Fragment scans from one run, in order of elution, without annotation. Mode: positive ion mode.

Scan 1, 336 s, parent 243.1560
mass=121.0992;height=100.0
mass=67.0555;height=91.7
mass=204.0315;height=84.9
mass=201.0567;height=77.3
mass=137.0982;height=75.8
mass=145.1039;height=74.5
mass=159.1143;height=65.7
mass=105.0744;height=61.8
mass=168.0710;height=56.7
mass=218.1018;height=56.0
mass=219.1764;height=53.5
mass=199.1561;height=52.2
mass=217.1962;height=49.7
mass=202.0147;height=47.8
mass=161.1304;height=45.9
mass=93.0693;height=45.3
mass=163.0097;height=45.1
mass=131.0841;height=44.6
mass=217.0764;height=43.3
mass=225.0924;height=41.4
mass=219.0931;height=37.8
mass=176.1444;height=35.7
mass=185.1103;height=35.0
mass=202.0456;height=34.3
mass=133.1029;height=33.1
mass=202.1110;height=33.1
mass=186.1316;height=32.5
mass=141.0863;height=31.9

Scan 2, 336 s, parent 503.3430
mass=503.3403;height=100.0
mass=316.2225;height=12.0
mass=316.0899;height=7.4
mass=424.1534;height=5.9
mass=486.3283;height=5.9
mass=424.1249;height=5.7
mass=202.0870;height=5.0
mass=305.1989;height=4.5
mass=262.1403;height=4.1
mass=485.3370;height=3.5
mass=487.2706;height=3.5
mass=353.7536;height=3.4
mass=451.1983;height=3.4
mass=231.1826;height=3.3
mass=165.1269;height=3.2
mass=383.0551;height=3.1
mass=464.0660;height=3.0
mass=319.2229;height=3.0
mass=333.1664;height=3.0
mass=344.1491;height=2.9
mass=446.2874;height=2.9
mass=210.1216;height=2.9
mass=485.2955;height=2.8
mass=328.2224;height=2.8
mass=447.2634;height=2.6
mass=407.2159;height=2.5
mass=466.3090;height=2.5
mass=405.0765;height=2.4

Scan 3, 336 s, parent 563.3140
mass=519.3086;height=100.0
mass=520.3135;height=50.9
mass=245.2263;height=37.7
mass=523.3121;height=33.0
mass=91.0580;height=31.7
mass=109.1027;height=27.9
mass=353.2318;height=27.1
mass=335.2194;height=26.6
mass=349.1581;height=24.8
mass=233.0655;height=23.7
mass=521.2142;height=23.5
mass=547.3189;height=23.2
mass=403.1957;height=23.0
mass=488.2459;height=22.9
mass=524.3262;height=22.6
mass=441.7994;height=21.9
mass=488.1547;height=21.9
mass=546.4833;height=21.9
mass=296.0936;height=21.6
mass=521.2499;height=20.7
mass=149.1024;height=19.8
mass=485.0771;height=19.8
mass=141.9865;height=19.3
mass=337.1844;height=18.2
mass=354.2350;height=17.7
mass=353.1568;height=17.4
mass=548.4338;height=17.1
mass=175.1487;height=16.6

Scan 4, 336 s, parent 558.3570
mass=251.1060;height=100.0
mass=558.3629;height=97.6
mass=519.2723;height=57.9
mass=509.3268;height=50.2
mass=367.1894;height=40.4
mass=387.1558;height=35.4
mass=349.1184;height=35.1
mass=543.2737;height=32.6
mass=349.1624;height=32.1
mass=389.1611;height=32.0
mass=432.1537;height=31.8
mass=366.1558;height=31.4
mass=512.2324;height=30.5
mass=233.0805;height=29.9
mass=517.2172;height=29.7
mass=542.3308;height=28.9
mass=291.1320;height=28.4
mass=192.0371;height=28.0
mass=469.1910;height=28.0
mass=321.1284;height=27.4
mass=402.3790;height=27.2
mass=520.0929;height=26.8
mass=261.0847;height=25.1
mass=541.2570;height=24.2
mass=490.2794;height=23.8
mass=338.1211;height=23.6
mass=383.2066;height=23.5
mass=283.2650;height=21.8

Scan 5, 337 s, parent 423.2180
mass=385.1355;height=100.0
mass=381.1824;height=89.8
mass=383.1386;height=84.6
mass=384.1790;height=77.0
mass=135.1203;height=75.5
mass=385.1879;height=73.1
mass=405.2717;height=73.1
mass=391.1301;height=70.1
mass=157.1057;height=66.2
mass=93.0661;height=63.1
mass=239.0550;height=62.3
mass=280.0675;height=61.5
mass=363.2193;height=59.2
mass=362.1807;height=59.1
mass=255.1745;height=57.6
mass=366.0744;height=55.2
mass=407.3304;height=55.2
mass=177.0922;height=54.5
mass=336.0891;height=54.5
mass=365.1974;height=54.5
mass=405.2299;height=53.5
mass=342.1475;height=52.7
mass=170.9970;height=52.3

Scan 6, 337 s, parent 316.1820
mass=278.2462;height=100.0
mass=275.1987;height=81.5
mass=301.1865;height=75.0
mass=276.2480;height=73.1
mass=278.2281;height=71.1
mass=276.2346;height=69.2
mass=137.0121;height=60.3
mass=235.1884;height=60.3
mass=236.0452;height=60.3
mass=301.2176;height=60.3
mass=233.0213;height=57.0
mass=275.0929;height=55.4
mass=161.0979;height=54.6
mass=279.0958;height=54.1
mass=316.1867;height=53.3
mass=299.2018;height=52.6
mass=81.0689;height=52.1
mass=234.1942;height=49.7
mass=278.0890;height=48.2
mass=131.0841;height=48.1
mass=155.0862;height=47.3
mass=239.1393;height=45.6
mass=169.1259;height=42.4

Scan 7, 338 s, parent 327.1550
mass=284.1659;height=100.0
mass=312.2048;height=93.1
mass=228.1736;height=64.6
mass=245.8829;height=57.9
mass=239.1453;height=56.5
mass=286.2397;height=56.5
mass=257.0846;height=52.2
mass=308.1967;height=50.9
mass=287.2010;height=49.7
mass=169.0975;height=44.1
mass=311.1996;height=39.7
mass=240.0691;height=39.1
mass=215.8883;height=38.8
mass=177.0332;height=37.9
mass=289.0540;height=36.3
mass=308.1710;height=36.0
mass=286.1850;height=35.4
mass=309.1951;height=34.8
mass=244.0455;height=33.5
mass=312.3340;height=33.5
mass=164.9964;height=32.9
mass=288.2431;height=32.9
mass=109.1016;height=32.3

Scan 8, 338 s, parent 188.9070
mass=144.9780;height=100.0
mass=146.9744;height=26.3
mass=151.0541;height=21.2
mass=145.9766;height=12.2
mass=135.1115;height=9.2
mass=121.0617;height=7.8
mass=173.1360;height=7.5
mass=93.0668;height=7.2
mass=134.1085;height=7.2
mass=151.1066;height=6.6
mass=119.0874;height=5.6
mass=187.0785;height=5.6
mass=164.1080;height=5.5
mass=91.0590;height=5.3
mass=133.1067;height=4.6
mass=151.0075;height=4.2
mass=88.9553;height=4.1
mass=149.0210;height=4.1
mass=148.0877;height=3.4
mass=147.1165;height=3.1
mass=175.0681;height=3.0
mass=171.1206;height=2.9
mass=149.0606;height=2.9

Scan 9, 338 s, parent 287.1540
mass=250.0458;height=100.0
mass=273.1952;height=87.7
mass=248.0719;height=86.9
mass=261.1806;height=81.9
mass=213.1321;height=77.0
mass=226.0418;height=68.9
mass=261.1004;height=59.8
mass=211.1462;height=58.2
mass=248.0256;height=58.2
mass=131.0874;height=56.6
mass=242.2019;height=54.9
mass=121.1046;height=54.3
mass=105.0688;height=54.1
mass=185.0054;height=53.3
mass=171.1204;height=52.4
mass=159.1178;height=50.8
mass=204.0973;height=47.5
mass=245.0833;height=46.9
mass=206.9985;height=45.1
mass=147.0509;height=43.4
mass=271.1639;height=42.6
mass=155.0874;height=40.4
mass=137.0974;height=40.2
mass=129.0750;height=39.0
mass=135.0842;height=37.1
mass=241.1803;height=36.9
mass=249.0515;height=36.9
mass=235.1330;height=36.2

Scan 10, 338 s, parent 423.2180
mass=385.1935;height=100.0
mass=391.2152;height=73.2
mass=365.2462;height=49.3
mass=272.1820;height=39.9
mass=318.2141;height=39.9
mass=385.1422;height=36.9
mass=269.1035;height=31.9
mass=382.0690;height=31.3
mass=386.1382;height=31.3
mass=384.1416;height=31.3
mass=406.2040;height=30.8
mass=409.3192;height=30.4
mass=363.2139;height=27.8
mass=201.1601;height=26.3
mass=247.2083;height=25.4
mass=343.1160;height=25.2
mass=381.1871;height=25.1
mass=149.1334;height=24.5
mass=203.1106;height=21.9
mass=343.1397;height=21.6
mass=386.1937;height=21.3
mass=307.1494;height=21.0
mass=344.1767;height=20.1
mass=382.1606;height=19.5

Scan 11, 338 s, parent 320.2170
mass=305.2089;height=100.0
mass=281.0909;height=98.7
mass=279.2521;height=75.1
mass=301.2166;height=71.6
mass=280.2571;height=63.3
mass=119.0864;height=60.2
mass=280.1017;height=54.8
mass=278.8211;height=52.2
mass=295.0985;height=47.9
mass=287.1891;height=46.8
mass=281.0582;height=43.4
mass=179.0932;height=42.8
mass=185.1308;height=42.8
mass=274.2076;height=42.8
mass=240.0510;height=38.8
mass=265.2013;height=38.8
mass=295.2251;height=38.7
mass=303.2206;height=38.3
mass=173.0069;height=36.3
mass=282.0759;height=35.3
mass=279.0935;height=34.8
mass=168.1118;height=31.3
mass=138.9745;height=30.3
mass=278.2520;height=30.3
mass=195.1378;height=29.1
mass=239.0715;height=26.4
mass=245.2376;height=25.9
mass=302.2208;height=23.8

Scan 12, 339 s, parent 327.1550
mass=312.2138;height=100.0
mass=327.1543;height=85.7
mass=285.1900;height=85.0
mass=215.8862;height=82.8
mass=189.8667;height=75.5
mass=143.0872;height=62.4
mass=202.8550;height=60.6
mass=245.8761;height=60.6
mass=285.0633;height=57.9
mass=222.9985;height=57.1
mass=243.0732;height=53.1
mass=217.8835;height=50.7
mass=247.0148;height=49.4
mass=168.1466;height=46.6
mass=91.0543;height=46.0
mass=290.0854;height=40.2
mass=287.0977;height=36.7
mass=191.1403;height=36.7
mass=288.0412;height=36.7
mass=312.1994;height=35.9
mass=197.1348;height=35.5
mass=211.1206;height=35.0
mass=306.2261;height=33.2

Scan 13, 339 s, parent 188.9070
mass=151.0582;height=100.0
mass=174.1422;height=92.6
mass=151.0482;height=88.0
mass=149.1111;height=73.3
mass=150.0452;height=69.2
mass=161.0961;height=68.4
mass=146.1077;height=47.5
mass=91.0509;height=40.3
mass=110.9770;height=38.5
mass=171.1158;height=33.8
mass=169.0672;height=32.2
mass=174.1062;height=31.5
mass=117.0683;height=29.8
mass=162.1032;height=29.8
mass=133.0665;height=29.0
mass=149.0551;height=29.0
mass=119.0901;height=27.4
mass=147.0620;height=27.4
mass=173.0986;height=26.6
mass=161.1280;height=25.8
mass=175.0800;height=25.8
mass=144.9769;height=25.2
mass=173.1279;height=24.2
mass=146.9848;height=23.4
mass=118.0805;height=22.5

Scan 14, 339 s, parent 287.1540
mass=246.0585;height=100.0
mass=205.9615;height=90.3
mass=77.0379;height=89.3
mass=131.0859;height=79.0
mass=177.0936;height=76.9
mass=269.1713;height=63.4
mass=244.1812;height=61.1
mass=245.1826;height=58.5
mass=189.1353;height=52.3
mass=199.1174;height=52.3
mass=245.0591;height=51.6
mass=157.1060;height=50.2
mass=272.2077;height=49.3
mass=83.0364;height=43.1
mass=247.0998;height=43.1
mass=180.1055;height=42.1
mass=245.1014;height=42.1
mass=228.0512;height=40.0
mass=247.0565;height=40.0
mass=270.1535;height=40.0
mass=204.0062;height=39.0
mass=212.1628;height=39.0
mass=269.1874;height=38.1
mass=207.0654;height=38.0
mass=239.1381;height=38.0
mass=268.1246;height=38.0

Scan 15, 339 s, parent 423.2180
mass=385.1954;height=100.0
mass=283.2585;height=15.4
mass=391.2066;height=9.5
mass=386.1995;height=8.6
mass=383.1447;height=7.3
mass=301.1991;height=6.9
mass=409.2890;height=6.3
mass=322.1978;height=6.1
mass=350.1679;height=5.9
mass=145.1020;height=5.7
mass=382.1466;height=5.2
mass=384.1443;height=4.9
mass=382.2094;height=4.9
mass=389.2136;height=4.7
mass=408.2731;height=4.4
mass=133.1034;height=4.2
mass=203.1692;height=4.0
mass=386.1358;height=3.8
mass=169.0415;height=3.7
mass=263.0956;height=3.6
mass=209.0529;height=3.6
mass=407.1648;height=3.6
mass=335.1574;height=3.5
mass=392.2110;height=3.5
mass=406.2393;height=3.5
mass=278.1792;height=3.4
mass=284.2716;height=3.4
mass=315.1120;height=3.2

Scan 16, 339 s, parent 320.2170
mass=301.2168;height=100.0
mass=280.2610;height=53.6
mass=279.0948;height=39.3
mass=151.0284;height=36.0
mass=280.1340;height=34.4
mass=261.1694;height=32.4
mass=249.1782;height=31.7
mass=281.0863;height=31.1
mass=224.1650;height=31.0
mass=246.1703;height=27.5
mass=283.2626;height=27.2
mass=239.9969;height=25.0
mass=231.1708;height=23.7
mass=303.2299;height=23.0
mass=166.9957;height=21.2
mass=276.1995;height=20.9
mass=300.2068;height=20.9
mass=280.2753;height=20.0
mass=216.9750;height=19.8
mass=282.0570;height=19.7
mass=305.1501;height=18.9
mass=279.2017;height=18.6
mass=301.1440;height=18.1

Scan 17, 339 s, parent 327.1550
mass=284.1627;height=100.0
mass=214.1419;height=98.6
mass=217.8840;height=76.4
mass=312.2149;height=66.7
mass=174.8675;height=65.7
mass=165.0154;height=57.6
mass=177.1225;height=57.1
mass=285.1889;height=54.0
mass=286.1070;height=45.1
mass=303.2620;height=44.1
mass=192.0675;height=43.5
mass=215.8843;height=43.5
mass=285.0882;height=41.4
mass=290.2060;height=37.4
mass=213.0772;height=36.9
mass=247.8784;height=35.9
mass=263.0673;height=33.9
mass=297.2236;height=33.5
mass=287.1638;height=31.8
mass=137.0993;height=30.8
mass=288.1957;height=29.8
mass=283.2664;height=29.3
mass=289.0894;height=29.3
mass=215.1778;height=28.3
mass=227.0137;height=27.8
mass=284.2344;height=27.8
mass=311.2364;height=27.8

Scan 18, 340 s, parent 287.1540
mass=105.0703;height=100.0
mass=243.1756;height=98.9
mass=244.0997;height=89.3
mass=269.1912;height=89.3
mass=185.1396;height=75.5
mass=107.0735;height=64.9
mass=128.0669;height=63.8
mass=261.9506;height=60.6
mass=269.1252;height=58.2
mass=160.0855;height=54.2
mass=137.1283;height=52.1
mass=248.0511;height=51.0
mass=135.0796;height=47.9
mass=204.9791;height=46.8
mass=209.2404;height=46.8
mass=225.1572;height=46.8
mass=248.0106;height=44.7
mass=249.0629;height=43.6
mass=187.1569;height=43.6
mass=231.1403;height=43.6
mass=245.1873;height=43.6
mass=271.1925;height=42.6
mass=249.1412;height=40.4
mass=233.1251;height=40.4
mass=159.1163;height=39.4

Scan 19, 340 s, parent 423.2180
mass=385.1979;height=100.0
mass=152.1413;height=16.9
mass=383.1431;height=15.7
mass=275.1973;height=13.3
mass=383.2203;height=13.3
mass=408.2616;height=13.2
mass=380.2776;height=11.6
mass=385.1483;height=11.5
mass=386.1911;height=11.4
mass=391.1957;height=10.9
mass=177.0912;height=10.4
mass=407.2273;height=10.0
mass=343.9612;height=10.0
mass=121.0646;height=9.7
mass=184.0740;height=8.4
mass=283.2644;height=8.3
mass=381.1685;height=7.8
mass=69.0734;height=7.7
mass=155.9958;height=7.5
mass=362.3010;height=7.5
mass=337.1959;height=7.2
mass=257.1653;height=7.0
mass=282.1500;height=6.9
mass=384.2148;height=6.9
mass=382.1961;height=6.8
mass=282.0831;height=6.5
mass=338.1467;height=6.5

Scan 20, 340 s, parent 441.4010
mass=340.3211;height=100.0
mass=283.2641;height=35.1
mass=341.3243;height=30.7
mass=300.2908;height=12.4
mass=284.2661;height=10.3
mass=342.3270;height=5.7
mass=301.2937;height=3.8
mass=102.0923;height=2.1
mass=384.3497;height=2.1

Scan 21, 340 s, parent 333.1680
mass=292.2266;height=100.0
mass=170.0072;height=78.3

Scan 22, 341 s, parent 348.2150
mass=194.1144;height=100.0
mass=318.2410;height=43.2
mass=251.0452;height=36.3
mass=320.2606;height=30.6
mass=319.2434;height=14.6
mass=195.1162;height=13.8
mass=307.1183;height=10.1
mass=328.1278;height=7.5
mass=229.1090;height=6.1
mass=267.0391;height=6.0
mass=309.0687;height=5.8
mass=155.0038;height=5.6
mass=251.0944;height=5.3
mass=306.2214;height=5.2
mass=334.1900;height=5.2
mass=266.0917;height=5.0
mass=321.7278;height=4.9
mass=333.2252;height=4.8
mass=303.2337;height=4.5

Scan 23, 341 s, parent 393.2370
mass=353.1736;height=100.0
mass=355.1848;height=85.1
mass=351.1782;height=75.2
mass=354.1715;height=30.6
mass=350.1162;height=28.5
mass=356.1920;height=27.8
mass=353.1909;height=27.2
mass=170.0077;height=27.1
mass=294.1746;height=24.7
mass=355.2188;height=22.3
mass=346.1821;height=21.8
mass=334.1881;height=19.7
mass=351.2650;height=17.2
mass=335.1899;height=16.0
mass=335.2119;height=14.5
mass=349.1776;height=14.2
mass=377.2603;height=13.2
mass=255.1389;height=11.2
mass=133.1017;height=11.0
mass=354.2060;height=10.8
mass=204.1080;height=10.6
mass=149.1341;height=10.5
mass=278.1055;height=10.5

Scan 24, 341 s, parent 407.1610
mass=367.1422;height=100.0
mass=369.2195;height=76.0
mass=369.1453;height=74.7
mass=365.1295;height=25.4
mass=368.1470;height=24.8
mass=349.1321;height=17.7
mass=368.1923;height=17.3
mass=365.1795;height=13.5
mass=334.1617;height=12.3
mass=360.1432;height=12.2
mass=362.1746;height=11.3
mass=370.1855;height=11.3
mass=367.2080;height=10.8
mass=391.3002;height=10.4
mass=347.1240;height=9.8
mass=350.2175;height=9.3
mass=349.1101;height=9.0
mass=366.1988;height=9.0
mass=335.1465;height=8.9
mass=170.9942;height=8.6
mass=327.1167;height=8.3
mass=297.0945;height=8.3
mass=326.1336;height=7.8
mass=369.1883;height=7.7
mass=280.0951;height=7.6
mass=364.2047;height=7.2
mass=348.1381;height=7.1
mass=349.1766;height=7.0

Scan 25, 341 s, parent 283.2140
mass=265.1989;height=100.0
mass=109.1060;height=88.2
mass=124.9959;height=84.2
mass=240.2217;height=75.0
mass=173.1297;height=74.8
mass=209.0471;height=70.8
mass=267.2162;height=66.6
mass=227.1447;height=66.1
mass=247.0421;height=56.7
mass=254.1905;height=52.0
mass=197.1174;height=51.2
mass=143.0872;height=48.0
mass=144.0825;height=44.1
mass=261.0992;height=44.1
mass=199.1508;height=41.4
mass=201.8762;height=40.9
mass=269.1523;height=40.9
mass=266.1190;height=40.3
mass=121.1000;height=40.2
mass=226.1347;height=39.9
mass=171.1188;height=39.4
mass=123.1234;height=39.3
mass=213.1686;height=38.6
mass=117.0682;height=37.0
mass=228.0582;height=36.2

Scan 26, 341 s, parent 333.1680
mass=292.2258;height=100.0
mass=293.2277;height=29.5
mass=251.0773;height=27.7
mass=225.1058;height=25.0
mass=175.1489;height=24.3
mass=302.2660;height=23.9
mass=315.2358;height=22.8
mass=109.0998;height=22.0
mass=95.0882;height=19.9
mass=235.1741;height=19.0
mass=79.0552;height=18.2
mass=194.1168;height=16.2

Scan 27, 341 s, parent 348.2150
mass=251.0487;height=100.0
mass=320.2561;height=87.4
mass=318.2356;height=87.3
mass=307.1125;height=82.2
mass=194.1167;height=82.2
mass=331.1495;height=71.2
mass=348.2118;height=44.4
mass=210.1092;height=30.7
mass=332.1592;height=27.5
mass=162.9708;height=22.2
mass=287.2077;height=21.5
mass=303.2208;height=21.1
mass=332.2209;height=20.3
mass=337.2156;height=18.5
mass=163.9715;height=18.3
mass=287.1890;height=18.1
mass=154.9995;height=17.0
mass=255.0673;height=15.7
mass=265.0453;height=15.5
mass=177.0957;height=15.3
mass=263.0948;height=14.7
mass=333.1999;height=14.0
mass=267.0685;height=13.4
mass=316.2271;height=13.4
mass=228.0512;height=13.1
mass=292.2287;height=13.1
mass=246.1268;height=12.9

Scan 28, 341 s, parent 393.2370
mass=353.1744;height=100.0
mass=355.2155;height=51.8
mass=355.1864;height=30.0
mass=352.1749;height=29.1
mass=351.2052;height=18.6
mass=351.1883;height=17.3
mass=375.2649;height=13.2
mass=354.1792;height=13.1
mass=354.1599;height=12.8
mass=352.1267;height=11.3
mass=133.0694;height=11.1
mass=335.2195;height=11.1
mass=351.1386;height=10.7
mass=347.1805;height=8.9
mass=293.1060;height=8.8
mass=379.2112;height=8.6
mass=351.1624;height=8.0
mass=303.2404;height=7.3
mass=67.0561;height=6.8
mass=236.0447;height=6.4
mass=109.0987;height=6.3
mass=209.1115;height=6.3
mass=295.1924;height=6.0
mass=203.1817;height=5.9
mass=309.0738;height=5.9
mass=355.1410;height=5.9

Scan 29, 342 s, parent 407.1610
mass=369.2219;height=100.0
mass=365.1857;height=50.8
mass=366.1666;height=19.5
mass=367.1937;height=18.0
mass=365.1689;height=17.3
mass=370.1970;height=14.9
mass=369.1651;height=13.1
mass=352.1808;height=12.9
mass=152.0710;height=10.7
mass=369.1351;height=10.2
mass=366.1864;height=10.1
mass=368.1887;height=9.6
mass=367.1343;height=9.1
mass=370.2245;height=9.0
mass=367.1599;height=8.8
mass=321.2270;height=6.8
mass=370.1794;height=5.1
mass=368.1479;height=4.7
mass=380.0421;height=4.3
mass=363.1828;height=4.3
mass=349.1765;height=3.9
mass=351.3839;height=3.9
mass=372.3856;height=3.0
mass=324.1201;height=2.9
mass=348.1371;height=2.8
mass=390.2886;height=2.8
mass=393.3672;height=2.8
mass=224.1350;height=2.8

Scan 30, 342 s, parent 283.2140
mass=199.1492;height=100.0
mass=265.1968;height=91.8
mass=269.1965;height=70.8
mass=213.1312;height=65.8
mass=231.1317;height=57.5
mass=268.1706;height=53.0
mass=185.1255;height=52.2
mass=122.1127;height=51.5
mass=156.0832;height=50.7
mass=186.0160;height=43.3
mass=236.1697;height=42.5
mass=264.2241;height=42.2
mass=171.0789;height=40.3
mass=237.1640;height=40.2
mass=209.1322;height=39.5
mass=185.0360;height=38.1
mass=243.0762;height=38.1
mass=133.1042;height=34.3
mass=107.0882;height=32.8

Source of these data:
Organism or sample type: Lecanicillium psalliotae
Instrument: Xevo TQ MS
Run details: strain: H35; medium: white rice
Project: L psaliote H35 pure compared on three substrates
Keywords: Hyperparasite fungi
MassIVE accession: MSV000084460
